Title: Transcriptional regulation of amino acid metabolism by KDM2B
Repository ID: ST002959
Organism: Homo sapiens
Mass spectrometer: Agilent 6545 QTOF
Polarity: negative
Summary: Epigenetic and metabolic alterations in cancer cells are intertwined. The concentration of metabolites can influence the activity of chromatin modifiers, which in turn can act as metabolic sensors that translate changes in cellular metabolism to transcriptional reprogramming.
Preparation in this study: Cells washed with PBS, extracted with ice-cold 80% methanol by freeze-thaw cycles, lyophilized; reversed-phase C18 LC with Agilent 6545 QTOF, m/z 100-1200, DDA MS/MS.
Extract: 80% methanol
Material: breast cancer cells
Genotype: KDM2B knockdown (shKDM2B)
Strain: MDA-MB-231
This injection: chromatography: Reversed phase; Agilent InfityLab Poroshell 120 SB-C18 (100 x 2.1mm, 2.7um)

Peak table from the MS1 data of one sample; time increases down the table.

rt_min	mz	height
3.85	310.0018	1.5e5
3.85	100.0073	1.1e5
3.85	222.0299	9.0e4
3.85	302.1354	7.6e4
3.85	291.1023	6.6e4
3.85	244.1298	6.5e4
3.85	308.9946	4.7e4
3.85	187.0601	4.2e4
3.86	366.1306	6.4e4
3.86	354.9999	4.1e4
3.88	174.0081	6.8e4
3.88	259.0485	4.1e4
3.89	489.1293	8.4e4
3.89	888.8763	5.3e4
3.90	317.1252	3.9e4
3.91	235.0719	2.1e5
3.91	201.1236	5.2e4
3.93	330.1674	1.8e5
3.93	258.1458	7.6e4
3.93	379.1620	5.8e4
3.93	265.0829	3.5e5
3.95	193.8146	7.2e4
3.96	221.8510	1.4e5
3.96	205.8391	1.2e5
3.96	185.8742	4.1e4
3.96	220.8546	3.7e4
3.97	201.8014	1.5e5
3.97	160.8407	1.4e5
3.97	229.8817	8.6e4
3.97	136.9084	5.1e4
3.97	215.8677	4.8e4
3.97	209.8333	3.6e4
3.97	170.8697	3.6e4
3.99	247.1118	2.5e5
3.99	177.8437	6.1e4
4.00	223.8483	1.3e5
4.00	180.8987	1.1e5
4.00	267.8559	4.5e4
4.00	265.8587	4.1e4
4.01	146.9373	2.0e5
4.01	179.8407	6.0e4
4.01	228.8850	4.0e4
4.02	117.0179	1.2e5
4.03	587.3406	4.5e4
4.03	169.8330	3.8e4
4.03	167.8356	3.6e4
4.04	331.1773	9.8e4
4.04	463.1950	6.8e4
4.05	277.0596	8.5e4
4.05	132.8665	6.7e4
4.05	581.1907	4.8e4
4.05	134.8636	3.9e4
4.05	287.0882	3.3e5
4.05	241.0824	1.0e5
4.05	253.0961	7.5e4
4.07	207.9305	1.4e5
4.07	470.2259	3.9e4
4.09	330.1670	5.5e4
4.10	280.1071	1.3e5
4.10	179.0340	8.6e4
4.10	98.9476	6.0e4
4.10	282.1042	4.2e4
4.11	374.1571	1.0e5
4.11	306.0763	6.3e4
4.11	231.1348	5.9e4
4.11	225.8970	5.6e4
4.11	394.1251	4.1e4
4.12	231.9311	8.7e4
4.12	541.1611	3.9e4
4.13	235.9260	2.5e5
4.13	143.0701	2.3e5
4.13	362.1011	1.2e5
4.13	216.9806	1.1e5
4.13	236.0925	9.5e4
4.14	173.0447	3.6e5
4.14	259.1302	1.6e5
4.14	187.0602	6.4e4
4.15	317.0986	3.8e4
4.16	276.1454	1.6e5
4.16	99.0073	5.5e4
4.17	230.0125	2.7e5
4.17	188.0920	5.0e4
4.19	437.1682	3.5e5
4.19	604.9052	5.8e4
4.19	576.9102	3.7e4
4.20	309.1093	1.7e5
4.20	441.1628	1.6e5
4.20	178.9995	5.1e4
4.22	180.0326	1.2e5
4.23	346.1618	8.0e4
4.25	245.1141	3.1e5
4.25	225.0876	1.1e5
4.25	447.2102	4.0e4
4.26	645.2496	5.6e4
4.28	165.0205	1.5e5
4.29	259.0484	4.5e4
4.29	312.0947	4.3e4
4.30	249.0623	6.7e4
4.30	158.0810	6.2e4
4.30	355.0968	4.7e4
4.31	237.1008	2.3e5
4.31	269.1120	7.8e4
4.32	523.1682	5.4e4
4.33	702.3680	7.5e4
4.35	99.0073	5.2e4
4.35	233.0964	4.9e4
4.35	153.0182	7.3e4
4.36	481.1080	1.5e5
4.37	221.0929	1.8e5
4.37	352.0643	6.0e4
4.37	158.0134	4.9e4
4.39	302.1721	4.8e4
4.39	218.0304	1.3e5
4.40	176.0242	1.5e5
4.40	236.0593	1.5e5
4.40	258.1458	1.2e5
4.40	308.0745	5.9e4
4.40	316.1513	4.9e4
4.40	252.0539	4.6e4
4.42	432.1082	2.0e5
4.42	267.1114	1.2e5
4.43	318.1092	8.0e4
4.44	116.9272	1.5e5
4.46	198.9358	1.4e5
4.48	194.0348	1.9e5
4.48	135.0093	4.7e4
4.48	306.0447	3.8e4
4.50	193.0156	7.2e4
4.50	447.2097	6.0e4
4.50	521.2354	5.2e4
4.50	271.0477	4.3e4
4.51	295.1061	7.9e4
4.52	478.2408	2.7e5
4.52	289.0581	1.1e5
4.52	231.0867	5.5e4
4.52	182.9875	3.6e4
4.53	332.0968	3.4e5
4.53	281.0991	3.4e5
4.53	276.0617	2.2e5
4.53	459.1955	1.7e5
4.53	382.9383	1.6e5
4.53	445.1992	1.3e5
4.53	317.0200	1.0e5
4.53	318.0288	9.2e4
4.53	243.1027	9.0e4
4.53	471.1964	6.0e4
4.53	331.1175	6.0e4
4.53	206.0449	5.6e4
4.53	320.1154	5.1e4
4.53	308.0989	4.2e4
4.53	226.0885	3.9e4
4.53	376.9502	3.9e4
4.53	290.1050	3.6e4
4.54	316.0807	3.0e5
4.54	302.1055	2.1e5
4.54	342.9682	2.0e5
4.54	88.0388	1.4e5
4.54	348.0614	1.1e5
4.54	404.9409	1.1e5
4.54	264.1088	1.0e5
4.54	344.1466	8.6e4
4.54	280.0759	6.7e4
4.54	288.1070	6.7e4
4.54	306.9915	5.7e4
4.54	301.1089	5.4e4
4.54	294.1196	4.0e4
4.55	464.2248	1.8e5
4.55	652.2117	4.2e4
4.56	227.1031	2.4e5
4.56	130.0859	9.8e4
4.57	98.9476	6.1e4
4.57	267.0959	4.7e4
4.60	196.0344	3.8e4
4.61	177.8438	6.0e4
4.62	279.0839	9.0e4
4.62	205.8391	7.4e4
4.62	164.0240	4.2e4
4.64	380.1830	2.7e5
4.65	162.8379	1.3e5
4.65	146.0255	6.3e4
4.65	259.0484	4.3e4
4.65	228.8850	4.0e4
4.67	229.8817	8.2e4
4.67	234.0254	5.6e4
4.67	491.1826	3.7e4
4.68	146.9374	1.5e5
4.68	231.0442	8.4e4
4.68	130.0496	4.2e4
4.68	357.0888	6.5e4
4.68	330.1674	5.4e4
4.69	229.1554	9.1e4
4.69	358.1984	4.1e4
4.70	303.0651	4.8e4
4.71	223.8483	1.2e5
4.71	221.8510	1.1e5
4.71	269.0734	4.9e4
4.71	603.2998	3.7e4
4.72	481.1080	1.1e5
4.74	179.8407	5.5e4
4.74	536.2366	6.5e4
4.74	334.1625	3.7e4
4.76	163.0408	1.1e5
4.76	305.0492	4.3e4
4.78	176.0369	2.4e5
4.78	437.1683	4.2e4
4.79	192.0329	3.8e4
4.82	332.1254	3.6e4
4.83	204.0871	3.2e5
4.83	822.4026	5.0e4
4.85	287.0805	4.9e4
4.85	294.1230	4.0e4
4.87	385.2570	5.2e4
4.87	249.0204	3.7e4
4.87	305.0816	2.1e5
4.89	314.0915	7.3e4
4.89	236.0927	5.2e4
4.90	176.0244	1.2e5
4.90	694.7925	5.1e4
4.91	232.0644	1.6e5
4.91	154.0863	7.5e4
4.91	248.0245	3.7e4
4.92	382.1010	6.4e4
4.96	102.9553	9.2e4
4.96	211.0604	4.7e4
4.97	241.0104	5.6e4
4.98	143.0701	1.7e5
4.98	187.0601	1.5e5
4.98	421.1725	8.1e4
4.98	434.2139	4.9e4
5.00	133.0301	9.7e4
5.00	585.3271	5.6e4
5.00	360.1418	4.9e4
5.01	161.0446	7.8e4
5.01	189.0180	6.0e4
5.01	287.0446	4.4e4
5.02	261.0418	3.1e5
5.02	243.0444	2.6e5
5.02	365.1358	1.8e5
5.02	429.1542	1.6e5
5.02	231.0867	1.1e5
5.02	349.0133	1.1e5
5.02	190.0179	9.9e4
5.02	333.0402	9.8e4
5.02	301.0598	7.0e4
5.02	401.1116	5.2e4
5.02	394.0100	4.7e4
5.02	233.0301	4.3e4
5.02	267.0094	3.8e4
5.02	411.1411	3.8e4
5.03	221.0923	1.6e5
5.03	235.0219	7.4e4
5.03	248.0414	5.3e4
5.03	130.0159	3.8e4
5.04	188.0215	5.6e4
5.04	98.9476	5.6e4
5.08	364.1520	9.9e4
5.09	268.0828	6.3e4
5.09	401.1683	4.2e4
5.09	178.9995	3.6e4
5.10	293.1506	2.3e5
5.10	534.2312	4.1e4
5.11	201.8014	6.9e4
5.11	229.8817	5.9e4
5.14	229.1554	2.3e5
5.15	422.1930	4.3e4
5.16	199.8043	3.4e5
5.16	221.8510	9.0e4
5.16	223.8483	8.5e4
5.16	271.0861	6.6e4
5.16	249.0204	4.4e4
5.17	92.9265	6.5e4
5.19	232.0643	1.1e5
5.19	161.0253	7.0e4
5.19	205.8391	5.4e4
5.19	177.8437	5.2e4
5.19	154.0863	5.2e4
5.19	193.8146	3.8e4
5.20	345.1783	1.5e5
5.20	390.1338	5.4e4
5.20	179.8407	4.7e4
5.22	171.0111	4.7e4
5.23	350.1726	4.3e4
5.23	308.1386	4.3e4
5.24	318.1670	1.2e5
5.24	301.0960	6.4e4
5.24	272.1619	5.2e4
5.25	179.0168	3.7e4
5.26	504.2142	2.1e5
5.28	158.0810	8.7e4
5.29	319.0969	1.1e5
5.29	127.0388	3.7e4
5.31	227.1030	1.7e5
5.31	137.0232	1.1e5
5.31	99.0438	1.1e5
5.32	143.0339	5.5e4
5.33	346.1616	4.6e4
5.34	374.1573	4.3e4
5.35	329.0908	7.4e4
5.35	315.0959	6.7e4
5.37	302.1354	3.9e4
5.38	188.0377	1.1e5
5.38	350.8963	3.6e4
5.39	422.1929	3.0e5
5.39	248.0245	4.4e4
5.40	542.2614	1.1e5
5.40	206.0487	6.5e4
5.41	221.8510	8.0e4
5.42	401.2045	7.0e4
5.43	308.1348	4.7e4
5.44	801.3507	5.0e4
5.45	291.0986	1.0e5
5.46	330.1677	2.0e5
5.46	300.1933	5.8e4
5.47	320.1178	3.8e4
5.50	411.1479	1.1e5
5.52	157.0497	1.8e5
5.52	425.1500	3.9e4
5.54	144.0653	2.4e5
5.57	388.1728	1.1e5
5.57	130.0496	4.2e4
5.58	98.0597	1.6e5
5.58	300.9037	1.1e5
5.58	178.0335	7.4e4
5.58	248.0245	4.4e4
5.59	158.0810	2.2e5
5.59	265.1327	1.9e5
5.59	171.0652	5.6e4
5.59	99.0073	4.8e4
5.59	297.1432	4.8e4
5.60	267.0812	2.9e5
5.60	464.6874	5.0e4
5.62	221.9464	6.1e4
5.63	161.0445	7.7e4
5.63	159.0652	7.3e4
5.63	215.0556	4.4e4
5.64	296.0822	9.2e4
5.64	433.1771	4.1e4
5.65	290.1143	6.0e4
5.66	235.0219	6.6e4
5.67	293.1506	1.1e5
5.67	248.0414	5.0e4
5.68	144.0653	2.0e5
5.69	279.0984	3.9e4
5.70	317.1253	5.5e4
5.70	427.1247	5.0e4
5.70	125.0595	3.7e4
5.73	500.2057	8.6e4
5.74	615.2096	6.9e4
5.74	551.2621	4.1e4
5.77	516.1764	3.1e5
5.77	419.2421	7.8e4
5.78	331.1413	5.0e4
5.79	380.1461	6.8e4
5.80	197.0425	1.5e5
5.80	274.1199	6.7e4
5.80	187.0134	6.3e4
5.80	99.0073	4.6e4
5.80	468.1269	3.6e4
5.81	235.0797	7.7e4
5.81	274.9861	4.0e4
5.81	392.1826	3.8e4
5.82	393.1781	3.6e4
5.85	426.1349	7.0e4
5.86	221.8510	6.3e4
5.86	255.0262	3.6e4
5.86	366.2151	5.6e4
5.86	273.0168	4.5e4
5.86	144.0338	4.4e4
5.87	116.9272	1.8e5
5.87	357.2503	8.5e4
5.87	115.9193	4.1e4
5.90	229.0716	4.3e4
5.92	263.1401	6.6e4
5.92	328.1513	6.3e4
5.92	98.9476	4.4e4
5.92	127.0751	5.0e4
5.94	273.0339	5.2e4
5.96	164.9263	1.2e5
5.96	221.9465	5.5e4
5.96	255.0874	5.0e4
5.97	332.1254	6.4e4
5.98	99.0073	4.6e4
6.00	235.0220	7.0e4
6.00	190.0178	6.7e4
6.01	630.3098	6.9e4
6.01	166.9232	3.8e4
6.02	642.3216	1.0e5
6.02	452.1675	5.9e4
6.04	131.0336	7.2e4
6.06	306.1461	5.0e4
6.07	422.1579	2.5e5
6.07	415.2206	9.0e4
6.07	372.1338	5.9e4
6.07	187.0602	4.0e4
6.08	318.1092	1.0e5
6.08	470.3103	3.9e4
6.09	245.1031	1.6e5
6.10	221.9463	5.8e4
6.11	169.9907	2.4e5
6.11	126.0006	1.6e5
